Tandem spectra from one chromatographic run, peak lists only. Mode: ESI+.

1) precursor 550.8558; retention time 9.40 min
strong (>30%): 115.960 545.952 383.847 305.143 441.954 515.994 166.940 459.219 224.879 245.925 357.775 324.851 117.960 207.064 321.916 382.231 546.960 344.879 304.879 395.456 95.012 267.987 321.941 371.264 192.918 380.742 229.981 247.937 290.132 314.012 197.976 214.919 354.882
medium (5-30%): 274.847 341.932 374.873

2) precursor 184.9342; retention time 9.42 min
strong (>30%): 98.960 116.971 126.968 100.958 127.072
medium (5-30%): 155.966 100.930 101.947 168.081 178.989 128.960 114.952 144.920 113.963 133.977 97.968 97.991 130.956 127.977 110.974 133.942 170.092 116.951 137.964 153.018 115.956 156.086 117.962 156.950 158.953
weak (<5%): 118.965 121.995

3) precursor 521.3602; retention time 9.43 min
strong (>30%): 506.660 321.166 385.787 159.117 234.927 339.860 260.858 209.967 357.041 328.303 172.878 192.893 354.890 250.944 327.871 377.792 468.969 175.991 314.203 455.937 249.003 336.989 398.831 452.328 451.494 250.900 292.966 454.943 399.770 411.934 247.898 440.825 321.926 344.876 140.918 236.957

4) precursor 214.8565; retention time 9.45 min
strong (>30%): 205.778 180.928 119.900 115.971 197.073 188.900 187.023 112.992
medium (5-30%): 149.077 137.158

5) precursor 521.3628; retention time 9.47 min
strong (>30%): 214.915 431.258 322.941 348.277 301.828 328.938 360.925 504.664 358.811 456.936 213.044 319.921 351.855 168.980 232.927 325.762 431.945 331.169 338.863 175.972 265.070 386.813 449.792 477.011 226.922 433.937 339.981 361.122 506.203 403.947 119.859 451.960 459.800 222.955 462.706 323.682

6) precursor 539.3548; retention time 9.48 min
strong (>30%): 442.475 433.932 424.464 168.981 289.035 447.962 334.783 412.274 150.967 451.484 302.150 367.351 380.338 404.992 463.559 404.303 246.856 366.261 438.076 386.474 395.484 155.979 175.983 238.925 291.939 377.465 422.447 321.934 471.166 474.836 154.962 330.974 342.135 452.946 178.894 398.378

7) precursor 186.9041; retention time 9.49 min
strong (>30%): 126.967 114.923 116.970 166.062 100.957 114.960 117.930
medium (5-30%): 120.968 135.940 98.965 127.971 128.932 134.958 144.922 129.074 144.087 117.138 171.088

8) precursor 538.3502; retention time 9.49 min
strong (>30%): 507.911 404.343 388.340 457.804 460.948 317.939 395.876 150.971 464.798 458.311 227.015 391.898 257.880 353.100 270.780 442.476 451.489 269.962 382.297 395.238 414.807 367.859 386.472 395.480 414.840 415.180 385.975 433.911 468.810 505.688 350.949 415.302 347.772 456.834 140.916 442.959

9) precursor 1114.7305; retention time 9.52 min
strong (>30%): 194.033
medium (5-30%): 196.031 195.038 580.269 178.029 901.599 139.871 176.022 194.080 194.808 216.029 875.496 204.027 894.168 177.001 202.014
weak (<5%): 193.945 934.797 194.158 944.479 922.010 678.014 902.454 197.028 900.577 192.020 879.116 1035.916 194.955 196.877 206.032 728.639

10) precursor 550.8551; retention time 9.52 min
strong (>30%): 115.962 322.952 384.764 318.991 418.301 439.122 113.009 95.022 133.969 368.978 456.775 184.947 405.809 175.983 338.910 545.970 432.938 353.747 385.780 474.962 117.960 484.739 294.829 301.918 432.462 506.718 300.926 379.275 453.937 503.440 336.318 433.957 459.932 245.934 229.924 131.973

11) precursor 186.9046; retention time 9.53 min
strong (>30%): 116.929 145.933 171.086 100.953 135.940 174.907 126.963 114.957 100.929 182.035 125.977 166.992 133.919 118.969 128.950 117.962 116.968 173.106 169.072 134.925
medium (5-30%): 141.955 113.999 114.078 158.162

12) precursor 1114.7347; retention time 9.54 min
strong (>30%): 194.035 196.033
medium (5-30%): 195.039 174.005 176.001 197.092 739.586 197.034 431.940 127.014 183.984 212.005 204.020 198.046 552.182 176.028
weak (<5%): 542.743 131.966 148.983 178.019 829.592 1038.435 196.930 202.009 529.631 864.531 196.079 444.976 177.923 152.988 206.026 759.457 776.971 199.772 529.435

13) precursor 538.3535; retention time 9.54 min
strong (>30%): 284.824 355.824 166.024 250.928 451.994 283.023 395.286 312.973 358.434 389.251 97.968 236.951 290.879 330.764 432.483 167.036 317.287 428.238 395.488 316.901 321.926 433.941 319.887 509.891 199.961 324.879 411.793 95.006 268.105 319.314 401.212 454.926 421.980 302.970 355.689 538.357

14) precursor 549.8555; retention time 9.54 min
strong (>30%): 115.961 350.818 458.755 389.762 500.403 350.345 277.901 510.727 113.966 451.714 229.924 133.965 111.947 362.943 134.972 355.809 453.777 132.965 296.194 362.864 424.966 529.884
medium (5-30%): 210.117 359.256 166.943 174.904 494.362 392.931 455.937 486.961 380.901 431.941 454.926 246.915 341.230 401.256

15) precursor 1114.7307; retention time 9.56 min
strong (>30%): 194.034 196.033
medium (5-30%): 195.035 846.606 128.925 197.037 657.964 371.149 105.100 174.983 444.090 204.023 992.508 910.345 134.979 193.084 149.983 880.391 885.939 448.885 721.896 174.011 184.063 618.825 429.916 563.067
weak (<5%): 176.020 654.685 192.799 222.982 268.995 699.217 192.018 916.324 259.875 301.330

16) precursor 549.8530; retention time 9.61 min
strong (>30%): 115.960
medium (5-30%): 216.966 372.730 318.795 425.229 113.968 383.863 119.953 150.107 431.932 247.928 181.826 430.915 177.976 299.940 388.886 432.926 433.920 237.966 350.837 227.750 236.963 425.175 267.014 325.788 420.779 480.731 127.969 302.825 453.959 166.943 202.970 436.261 133.969 184.947 370.976

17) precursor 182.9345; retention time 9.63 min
strong (>30%): 97.969 130.966 157.062
medium (5-30%): 113.965 118.939 129.070 167.919 128.948 98.961 100.929 101.951 98.937 140.953 126.971 132.956 152.951 131.049

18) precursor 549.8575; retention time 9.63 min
strong (>30%): 115.960 95.009 184.950 133.968 350.994 164.943 270.938 355.681 431.775 342.227 532.990 227.951 113.963 454.941 259.937 445.249 172.912 383.894 411.672 99.991 153.987 544.911 175.985 277.108 134.018 149.946 159.966 166.946 361.243 363.273 402.872 533.983 317.925 421.200 451.947 537.217

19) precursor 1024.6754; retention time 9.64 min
strong (>30%): 1001.922 268.783 983.929 1003.956 377.823 558.519 895.657 642.995 755.924 762.647 827.049 177.974 1002.918 695.539 764.275 892.937 984.955 849.029 1002.033 1019.837 965.897
medium (5-30%): 881.189 1001.822 1011.971 609.646 299.933 717.599 674.164 882.501 944.015 1001.990 781.922 1014.930 752.611 873.584 873.907

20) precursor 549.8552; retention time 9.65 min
strong (>30%): 115.959
medium (5-30%): 113.962 175.996 102.886 133.974 248.921 349.121 286.725 451.490 343.823 453.952 95.008 179.896 231.120 293.754 323.224 339.871 184.955 422.278 457.273 545.960 225.987 236.970 321.939 96.015 450.281 245.922 370.988 380.924 105.033 166.943 247.923 329.180 347.779 385.772 435.243

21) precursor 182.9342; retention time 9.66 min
strong (>30%): 97.971 125.962 113.962 118.937 100.933 112.958 98.959 134.983 114.148 129.953 130.974
medium (5-30%): 116.972 97.928

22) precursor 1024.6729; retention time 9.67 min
strong (>30%): 1001.956 656.811 574.029 767.233 798.724 820.093 505.268 478.230 793.939 943.987 236.899 677.973 101.001 416.065 432.789 573.162 985.933 871.885 779.909 127.157 106.020 824.733 887.931 901.157 1022.025 847.841 829.289 843.477 999.027 232.891 984.974 247.936
medium (5-30%): 1003.956 1011.990 227.168 856.911

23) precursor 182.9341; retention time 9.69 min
strong (>30%): 97.970 113.961 118.942 148.975 126.971 159.966 95.971 114.964 125.937 100.931 141.962 125.072 130.962 146.903 98.973
medium (5-30%): 128.932 145.100 103.849 180.885

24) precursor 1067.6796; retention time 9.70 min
strong (>30%): 166.982 174.791 747.673 518.746 661.931 1039.924 790.040 157.946 174.984 433.949 983.943 164.982 132.956 148.975 146.976 222.100 485.771 1026.062 743.542 114.985 104.950 984.930 124.958 825.236 840.024 526.719 1022.890 888.144
medium (5-30%): 175.170 176.974 132.844 1005.025 978.961 1001.935 915.095 979.976

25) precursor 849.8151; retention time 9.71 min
strong (>30%): 808.004 501.896 430.858 668.131 721.095 770.041 235.113 245.928 725.071 807.963 340.965 566.700 563.733 243.944 563.955 652.294 449.952 475.726 655.985 549.352 622.649 688.595 655.062 599.702 810.970
medium (5-30%): 352.913 633.046 728.006 762.614 574.659 810.086 635.693 642.617 690.697 466.714 531.604

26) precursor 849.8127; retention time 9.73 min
strong (>30%): 807.995 767.800
medium (5-30%): 790.068 784.963 764.010 472.752 569.930 603.538 721.324 344.942 603.665 808.990 605.853 107.968 298.222 509.756 513.379 810.006 452.958 696.609 410.876 580.019 612.686 563.983 566.633 694.992 809.038 306.713 809.967 608.683 504.284 666.075 699.012 641.481 835.300

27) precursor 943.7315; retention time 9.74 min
strong (>30%): 632.125 696.767 733.126 917.896 607.667 775.906 107.968 785.571 801.527 419.441 890.868 543.745 599.540 789.626 857.633 747.531 512.735 749.545 869.752 605.637 788.955 571.799
medium (5-30%): 589.785 626.707 907.237 681.423 103.859 232.777 319.891

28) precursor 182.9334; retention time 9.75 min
strong (>30%): 97.968
medium (5-30%): 118.939 158.921 160.906 100.930 113.967 140.951 165.898 112.994 126.969 138.964 116.971 119.139 131.957

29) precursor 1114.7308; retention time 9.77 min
strong (>30%): 194.034 196.035
medium (5-30%): 747.830 128.830 810.465 196.004 195.035 172.139 887.906 694.053 204.011 671.845 1035.935 192.020 158.963 167.958 924.045 178.029 916.070 202.018 162.993 660.708 811.276 895.442 922.050 923.029 952.471 964.969 966.769 676.677
weak (<5%): 789.984 933.641 1022.959 768.335 804.872 1029.922

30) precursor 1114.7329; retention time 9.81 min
strong (>30%): 194.034 196.031
medium (5-30%): 196.102 157.149 197.039 213.993 219.005 206.032 202.012 372.258 195.038 107.965 922.576 195.102 1044.717 153.989 540.750 192.009 178.024 785.995 501.334 897.635 757.610 642.677 702.790
weak (<5%): 321.930 118.103

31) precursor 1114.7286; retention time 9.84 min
strong (>30%): 194.035 196.033
medium (5-30%): 204.017 590.317 146.995 195.036 174.005 162.993 181.201 100.905 941.178 968.551 1029.941 118.159 150.969 152.071 223.999 862.956 547.306 166.974 946.008 178.023 813.471 690.874 825.568 888.648 922.993 450.813 928.164 1014.529 605.760 719.652 765.755 157.002 768.820 672.903

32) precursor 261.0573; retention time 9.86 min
strong (>30%): 235.947 161.053 130.080 140.043 127.885 180.847 140.989 199.947 187.102
medium (5-30%): 176.982 218.020 218.084

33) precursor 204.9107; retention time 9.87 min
strong (>30%): 106.990 106.948 114.951 134.039 128.950

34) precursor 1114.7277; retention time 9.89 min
strong (>30%): 194.036 196.035 884.056 195.036 176.027
medium (5-30%): 763.356 851.030 309.248 397.886 107.968 192.031 832.518 178.024 727.903 898.554 1053.936 585.862 842.095 121.857 1071.564 692.843 905.979 1112.802 1011.970 197.031 867.617 949.992 194.858 1036.922 929.699 445.219
weak (<5%): 756.290

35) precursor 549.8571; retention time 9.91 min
strong (>30%): 115.959 113.963
medium (5-30%): 340.807 256.961 392.840 411.939 140.918 162.966 166.024 375.973 363.406 373.334 321.934 244.856 397.811 117.958 249.883 250.913 257.947 279.955 424.786 118.961 330.952 411.066 331.206 454.935 226.916 529.151 414.909 368.787 115.847 374.762 193.925 524.971 458.180 414.220

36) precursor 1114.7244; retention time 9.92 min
strong (>30%): 196.036 194.033 754.605 373.438 190.982 159.974 856.532 194.106 197.045 211.991 434.978 499.340 922.999 214.007
medium (5-30%): 445.131 808.665 931.666 1019.538 195.052 909.559 244.134 196.082 204.009 936.027 184.936 358.853 857.890 943.972 1007.746 1023.979 877.093 910.994 773.275
weak (<5%): 371.183 460.105 655.689

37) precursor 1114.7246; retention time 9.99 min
strong (>30%): 194.035 196.031
medium (5-30%): 187.075 204.037 755.677 195.042 174.013 518.828 169.001 784.985 943.996 178.021 197.030 1034.488 591.735 1000.638 441.285 542.882 1034.923 193.997 1021.890 850.595 1039.917 944.956 570.406 738.720 1006.539 327.709 854.506
weak (<5%): 519.340 1011.882 268.858

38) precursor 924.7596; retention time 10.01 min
strong (>30%): 922.012 923.012
medium (5-30%): 789.989 677.976 565.962
weak (<5%): 790.972 678.974 453.944 433.940 321.928 341.940 256.967 566.954 553.221 250.906 657.980 247.929 319.932

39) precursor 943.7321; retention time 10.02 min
strong (>30%): 943.739 107.936 498.358 921.742 367.906 451.362 670.573 433.842 926.406 438.764 618.047 767.407
medium (5-30%): 672.481 503.355 788.498 709.656 552.133 918.233

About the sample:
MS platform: maXis
Run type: standard
Method: Bruker maXis qTOF, positive ESI, C18 reversed phase LC-MS/MS
Material: natural product library compound MLS001141366
Study: NIH Natural Products Library
Repository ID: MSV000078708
